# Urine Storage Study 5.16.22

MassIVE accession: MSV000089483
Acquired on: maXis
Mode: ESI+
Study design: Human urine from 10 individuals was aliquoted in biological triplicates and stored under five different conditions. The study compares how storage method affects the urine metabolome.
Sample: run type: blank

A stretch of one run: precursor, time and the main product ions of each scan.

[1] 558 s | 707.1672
Mz = [123.041, 181.089, 197.075, 209.077, 211.097, 225.042, 283.111, 285.009, 293.136, 295.112, 299.062, 300.067, 345.153, 355.066, 357.064, 361.025, 563.545, 707.169]
intensity = [3, 2, 4, 3, 2, 3, 2, 2, 2, 2, 2, 3, 2, 3, 3, 4, 2, 100]

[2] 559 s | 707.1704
Mz = [123.040, 137.059, 193.081, 205.089, 211.100, 299.061, 349.238, 355.068, 355.261, 357.065, 365.147, 374.100, 431.078, 563.540, 705.557, 707.169]
intensity = [3, 4, 4, 2, 3, 2, 2, 3, 2, 6, 3, 4, 3, 3, 4, 100]

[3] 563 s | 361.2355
Mz = [361.124, 361.236]
intensity = [5, 100]

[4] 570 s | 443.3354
Mz = [123.040, 165.089, 181.088, 197.084, 223.091, 235.134, 237.109, 271.157, 441.329, 443.335]
intensity = [17, 6, 5, 6, 5, 9, 8, 10, 12, 100]

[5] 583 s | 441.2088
Mz = [121.060, 123.042, 137.061, 181.084, 197.077, 237.104, 251.090, 439.228]
intensity = [58, 100, 34, 72, 67, 49, 36, 62]

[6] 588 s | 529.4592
Mz = [114.065, 123.042, 133.088, 137.055, 181.081, 197.079, 209.078, 237.110, 249.113, 253.109, 255.127, 265.104, 267.123, 295.147, 527.251, 527.380, 527.436, 529.459]
intensity = [6, 13, 12, 6, 9, 7, 11, 5, 11, 5, 6, 6, 6, 6, 8, 5, 12, 100]

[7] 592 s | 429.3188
Mz = [123.041, 151.110, 181.080, 209.077, 223.097, 237.108, 255.125, 267.112, 429.321]
intensity = [9, 5, 6, 10, 7, 10, 5, 5, 100]

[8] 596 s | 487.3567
Mz = [137.053, 138.064, 197.079, 209.079, 211.095, 223.092, 325.164, 485.239, 487.360]
intensity = [10, 6, 9, 13, 7, 5, 5, 5, 100]

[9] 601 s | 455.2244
Mz = [123.042, 137.057, 179.070, 181.082, 193.081, 197.074, 209.076, 235.128, 265.101, 267.123, 297.132, 363.246, 453.210, 455.226]
intensity = [100, 35, 40, 35, 27, 28, 73, 30, 48, 32, 39, 25, 39, 30]

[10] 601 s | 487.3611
Mz = [121.062, 123.041, 141.088, 179.103, 193.083, 195.096, 197.076, 209.079, 221.117, 223.092, 251.129, 267.122, 443.237, 487.360]
intensity = [6, 18, 4, 5, 6, 5, 5, 7, 5, 5, 8, 6, 4, 100]

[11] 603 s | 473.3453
Mz = [114.067, 123.039, 137.058, 193.084, 197.078, 209.081, 265.104, 471.333, 473.344]
intensity = [6, 10, 14, 11, 16, 9, 5, 6, 100]

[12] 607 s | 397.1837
Mz = [95.047, 121.064, 123.042, 165.087, 181.080, 193.083, 207.103, 209.079, 223.093, 255.117, 267.118, 271.157, 338.342, 379.311]
intensity = [29, 84, 53, 37, 39, 52, 33, 100, 38, 34, 32, 30, 38, 35]

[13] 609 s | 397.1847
Mz = [83.087, 109.101, 121.065, 123.039, 165.092, 177.091, 177.165, 179.065, 197.076, 207.101, 209.080, 223.096, 237.107, 337.158, 338.340, 395.168, 395.199, 397.183]
intensity = [40, 44, 100, 91, 97, 46, 39, 39, 46, 61, 77, 59, 48, 38, 66, 41, 38, 64]

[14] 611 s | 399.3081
Mz = [97.102, 114.064, 121.064, 123.041, 137.059, 165.089, 181.086, 183.063, 193.084, 209.076, 211.095, 237.112, 291.118, 321.311, 399.307]
intensity = [5, 6, 17, 5, 6, 11, 6, 6, 9, 12, 5, 9, 5, 5, 100]

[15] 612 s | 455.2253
Mz = [114.064, 121.064, 123.041, 137.057, 179.067, 193.083, 195.097, 197.082, 203.111, 209.078, 221.112, 223.093, 267.121, 453.254]
intensity = [26, 30, 58, 34, 34, 41, 43, 26, 29, 100, 29, 48, 59, 34]

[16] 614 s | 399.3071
Mz = [109.104, 121.065, 123.040, 137.056, 149.128, 177.083, 197.078, 209.082, 267.116, 271.148, 397.220, 399.309]
intensity = [6, 9, 11, 6, 5, 5, 5, 12, 4, 7, 4, 100]

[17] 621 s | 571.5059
Mz = [123.041, 133.086, 137.058, 139.072, 181.083, 195.097, 209.078, 237.114, 253.106, 255.124, 283.115, 293.127, 311.109, 371.224, 569.259, 569.414, 569.469, 571.506]
intensity = [12, 12, 9, 5, 11, 5, 4, 5, 4, 5, 4, 4, 4, 6, 6, 4, 5, 100]

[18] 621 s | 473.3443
Mz = [123.042, 165.050, 197.074, 209.076, 211.091, 279.119, 471.222, 471.328, 473.344]
intensity = [15, 7, 11, 8, 5, 6, 7, 8, 100]

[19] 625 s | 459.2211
Mz = [123.040, 137.057, 165.048, 179.105, 181.081, 193.084, 197.078, 237.110, 253.150, 269.137, 281.137, 457.350, 459.215]
intensity = [9, 7, 9, 7, 9, 5, 8, 5, 4, 6, 5, 100, 5]

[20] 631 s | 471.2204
Mz = [90.056, 123.041, 137.056, 163.074, 195.099, 197.080, 207.099, 209.078, 209.117, 223.090, 237.103, 251.091, 253.143, 263.094, 281.141, 283.120, 469.240, 469.348]
intensity = [49, 97, 43, 50, 48, 92, 88, 100, 50, 47, 46, 45, 51, 46, 52, 46, 69, 44]

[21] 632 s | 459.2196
Mz = [114.066, 123.040, 123.082, 137.059, 179.068, 181.081, 193.084, 197.078, 223.089, 237.108, 255.117, 275.174, 311.157, 457.350, 457.414]
intensity = [6, 11, 8, 6, 7, 6, 5, 15, 5, 5, 5, 5, 5, 100, 5]

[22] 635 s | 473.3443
Mz = [123.041, 137.057, 137.096, 181.084, 197.078, 209.079, 249.114, 253.103, 267.125, 271.112, 471.334, 473.345]
intensity = [9, 9, 5, 5, 6, 10, 5, 6, 6, 5, 4, 100]

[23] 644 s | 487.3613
Mz = [123.042, 137.056, 181.082, 197.079, 207.101, 209.079, 255.123, 267.121, 325.171, 485.237, 485.336, 487.362]
intensity = [8, 4, 6, 5, 4, 7, 4, 3, 3, 3, 3, 100]

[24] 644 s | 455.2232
Mz = [114.064, 123.042, 137.056, 181.044, 193.084, 197.078, 207.101, 209.080, 235.130, 251.124]
intensity = [32, 100, 21, 20, 49, 27, 23, 59, 27, 31]

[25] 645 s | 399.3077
Mz = [121.065, 123.041, 163.072, 197.082, 209.082, 209.117, 251.088, 251.129, 267.126, 281.087, 399.309]
intensity = [10, 14, 5, 7, 5, 4, 5, 5, 6, 4, 100]

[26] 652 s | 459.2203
Mz = [123.043, 137.057, 177.093, 181.085, 195.093, 197.078, 211.089, 235.096, 237.107, 253.104, 255.127, 457.210, 457.349]
intensity = [16, 9, 4, 9, 4, 6, 4, 4, 5, 4, 8, 4, 100]

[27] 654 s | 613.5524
Mz = [123.042, 133.084, 137.055, 177.089, 181.044, 181.083, 193.119, 195.101, 197.077, 209.080, 237.115, 255.117, 267.120, 283.263, 311.147, 611.298, 611.523, 613.552]
intensity = [5, 3, 3, 3, 3, 4, 2, 3, 3, 4, 6, 3, 2, 2, 2, 3, 15, 100]

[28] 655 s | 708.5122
Mz = [123.041, 179.066, 211.089, 329.156, 439.201, 440.203, 495.267, 496.269, 497.274, 551.327, 552.328, 607.391, 608.394, 609.398, 663.453, 664.456, 665.454, 708.512]
intensity = [4, 3, 3, 5, 10, 5, 80, 26, 6, 91, 31, 100, 40, 6, 78, 33, 8, 19]

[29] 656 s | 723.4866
Mz = [439.200, 495.265, 496.269, 551.328, 552.332, 607.393, 608.396, 663.454, 664.457, 685.436, 686.441, 687.444]
intensity = [3, 17, 7, 19, 8, 18, 7, 14, 6, 100, 31, 4]

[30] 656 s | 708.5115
Mz = [123.040, 223.099, 237.112, 439.204, 440.208, 495.265, 496.270, 497.278, 551.329, 552.331, 553.335, 607.391, 608.393, 609.393, 663.452, 664.457, 665.457, 708.513]
intensity = [4, 3, 3, 14, 4, 74, 24, 4, 91, 30, 5, 100, 35, 8, 71, 31, 5, 13]

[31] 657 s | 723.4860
Mz = [439.204, 495.266, 496.269, 551.328, 552.332, 607.392, 608.393, 663.455, 664.455, 685.435, 686.441, 687.443]
intensity = [5, 16, 7, 20, 8, 21, 7, 12, 7, 100, 32, 3]

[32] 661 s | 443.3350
Mz = [121.064, 123.042, 181.085, 183.061, 193.085, 197.077, 210.078, 223.096, 255.118, 441.207, 441.254, 441.324, 443.335]
intensity = [4, 12, 4, 5, 3, 3, 3, 4, 4, 3, 3, 3, 100]

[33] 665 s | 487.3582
Mz = [123.040, 137.057, 179.066, 197.078, 207.102, 223.100, 237.109, 317.136, 485.244, 487.360]
intensity = [6, 5, 4, 7, 3, 3, 4, 3, 3, 100]

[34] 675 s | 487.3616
Mz = [123.041, 193.083, 197.078, 209.078, 223.095, 339.139, 427.210, 485.203, 485.330, 487.362]
intensity = [8, 3, 6, 11, 3, 4, 4, 3, 4, 100]

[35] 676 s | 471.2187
Mz = [123.042, 137.061, 167.069, 181.083, 197.081, 207.100, 209.077, 211.095, 223.096, 237.111, 251.123, 267.117, 279.119, 325.163, 469.217, 469.247, 469.345]
intensity = [100, 28, 26, 44, 26, 35, 30, 30, 28, 42, 36, 63, 29, 27, 26, 39, 47]

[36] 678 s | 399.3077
Mz = [123.040, 137.059, 207.103, 209.076, 237.110, 267.118, 397.171, 397.222, 397.330, 399.308]
intensity = [9, 9, 4, 7, 6, 11, 5, 7, 4, 100]

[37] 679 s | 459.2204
Mz = [95.047, 121.061, 123.039, 137.056, 165.054, 181.088, 193.086, 197.076, 209.075, 237.110, 251.126, 255.125, 267.118, 281.133, 311.125, 313.165, 457.251, 457.349]
intensity = [4, 6, 12, 7, 5, 7, 6, 7, 8, 9, 5, 6, 5, 4, 5, 5, 5, 100]

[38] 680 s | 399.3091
Mz = [123.041, 163.073, 179.069, 193.084, 197.074, 209.077, 233.187, 235.127, 237.112, 325.126, 399.308]
intensity = [9, 5, 5, 6, 8, 12, 5, 5, 5, 4, 100]

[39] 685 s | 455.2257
Mz = [123.041, 133.085, 137.058, 177.087, 179.068, 181.082, 195.096, 221.115, 237.109, 249.108, 251.126, 255.131, 265.101, 267.123, 279.089, 281.102, 453.205, 455.232]
intensity = [100, 44, 82, 67, 99, 65, 50, 41, 68, 49, 45, 43, 58, 47, 41, 45, 78, 49]

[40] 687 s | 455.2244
Mz = [123.039, 137.056, 181.083, 193.082, 197.077, 209.077, 221.112, 223.090, 237.108, 237.144, 251.091, 267.119, 295.156, 453.208, 455.227]
intensity = [72, 40, 45, 100, 92, 84, 40, 58, 46, 49, 52, 100, 87, 93, 57]

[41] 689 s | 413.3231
Mz = [123.041, 209.078, 223.093, 251.090, 255.118, 413.323]
intensity = [12, 17, 7, 5, 9, 100]

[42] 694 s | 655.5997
Mz = [121.062, 123.039, 137.056, 181.087, 193.083, 209.079, 235.129, 253.107, 255.122, 293.134, 311.144, 325.117, 653.309, 653.576, 655.600]
intensity = [2, 3, 2, 2, 2, 3, 2, 3, 2, 3, 2, 2, 3, 2, 100]

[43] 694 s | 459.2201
Mz = [123.040, 137.057, 181.083, 183.066, 197.079, 223.093, 235.130, 255.116, 329.105, 457.257, 457.351]
intensity = [16, 4, 6, 9, 7, 5, 4, 5, 4, 5, 100]

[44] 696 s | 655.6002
Mz = [123.042, 137.056, 165.094, 179.068, 181.082, 183.063, 194.084, 219.097, 221.115, 237.104, 367.171, 653.345, 653.598, 655.600]
intensity = [7, 6, 5, 5, 3, 3, 3, 3, 4, 3, 3, 3, 4, 100]

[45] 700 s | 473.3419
Mz = [123.039, 137.055, 197.115, 209.079, 267.124, 329.162, 471.337, 473.345]
intensity = [10, 4, 4, 5, 5, 4, 7, 100]

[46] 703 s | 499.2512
Mz = [123.040, 137.056, 153.059, 163.072, 177.086, 195.097, 197.079, 209.075, 219.097, 235.133, 237.107, 279.150, 295.146, 325.168, 497.274, 499.252]
intensity = [100, 72, 47, 65, 49, 72, 47, 52, 46, 58, 93, 48, 65, 52, 86, 68]

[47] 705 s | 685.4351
Mz = [123.042, 181.084, 195.098, 197.080, 211.094, 219.102, 222.120, 329.149, 367.177, 683.367, 683.628, 685.435]
intensity = [17, 13, 8, 10, 7, 6, 5, 7, 8, 5, 14, 100]

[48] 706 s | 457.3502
Mz = [123.042, 137.057, 181.085, 183.062, 197.076, 209.076, 251.127, 295.152, 329.159, 457.350]
intensity = [16, 9, 11, 8, 8, 9, 9, 7, 5, 100]

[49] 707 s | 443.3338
Mz = [123.041, 179.107, 180.074, 181.086, 197.079, 237.107, 311.146, 441.241, 443.333]
intensity = [10, 2, 3, 4, 5, 3, 4, 3, 100]

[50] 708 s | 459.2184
Mz = [123.039, 165.050, 183.060, 197.077, 255.124, 261.137, 457.349, 459.223]
intensity = [14, 6, 5, 14, 11, 7, 100, 7]

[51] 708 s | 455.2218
Mz = [121.064, 123.042, 137.056, 165.092, 181.085, 193.084, 209.079, 221.112, 237.109, 251.123, 255.121, 283.120, 323.142, 421.184, 453.208, 453.355, 455.217]
intensity = [59, 100, 31, 34, 89, 51, 80, 69, 31, 44, 32, 30, 30, 32, 64, 51, 30]

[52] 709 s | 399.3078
Mz = [123.040, 137.057, 183.058, 193.082, 197.076, 397.290, 399.306]
intensity = [9, 10, 5, 8, 8, 7, 100]

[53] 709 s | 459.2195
Mz = [123.041, 137.057, 179.071, 181.083, 209.080, 210.081, 255.120, 269.134, 457.310, 457.349]
intensity = [16, 12, 9, 7, 6, 6, 11, 5, 9, 100]

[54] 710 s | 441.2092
Mz = [121.061, 123.042, 137.057, 139.074, 163.071, 181.082, 193.084, 195.095, 197.078, 209.076, 237.142, 251.124, 255.120, 267.117, 295.150, 309.137, 439.204, 439.228]
intensity = [37, 100, 42, 42, 36, 39, 29, 61, 47, 75, 29, 45, 31, 29, 38, 47, 46, 52]

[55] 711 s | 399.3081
Mz = [89.061, 121.061, 123.038, 139.072, 183.061, 197.079, 209.079, 251.087, 267.121, 295.152, 397.207, 399.309]
intensity = [6, 5, 17, 5, 5, 9, 5, 6, 7, 6, 6, 100]

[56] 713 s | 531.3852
Mz = [123.040, 181.085, 191.030, 195.096, 197.077, 207.093, 209.087, 211.093, 213.107, 237.107, 271.115, 283.121, 473.400, 529.404, 529.457, 531.385]
intensity = [8, 4, 4, 5, 5, 5, 4, 4, 4, 5, 5, 4, 4, 5, 7, 100]

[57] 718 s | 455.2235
Mz = [123.041, 137.056, 165.051, 165.087, 177.092, 181.084, 193.084, 197.077, 205.086, 209.077, 221.114, 235.130, 237.108, 255.121, 267.119, 293.137, 453.240, 455.225]
intensity = [100, 38, 34, 27, 26, 33, 62, 41, 22, 59, 42, 28, 43, 28, 69, 23, 27, 33]

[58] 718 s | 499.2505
Mz = [123.042, 137.058, 153.053, 163.069, 177.084, 179.066, 181.082, 193.084, 195.097, 223.090, 237.110, 251.121, 255.118, 281.142, 310.171, 369.192, 497.233, 499.250]
intensity = [58, 81, 36, 28, 39, 43, 100, 30, 43, 40, 44, 39, 40, 32, 30, 29, 33, 29]

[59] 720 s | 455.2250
Mz = [123.042, 165.049, 179.068, 181.086, 193.081, 209.078, 211.094, 235.131, 251.081, 251.125, 253.135, 379.181, 453.208, 455.222]
intensity = [100, 22, 21, 27, 42, 38, 42, 32, 22, 41, 28, 21, 35, 30]
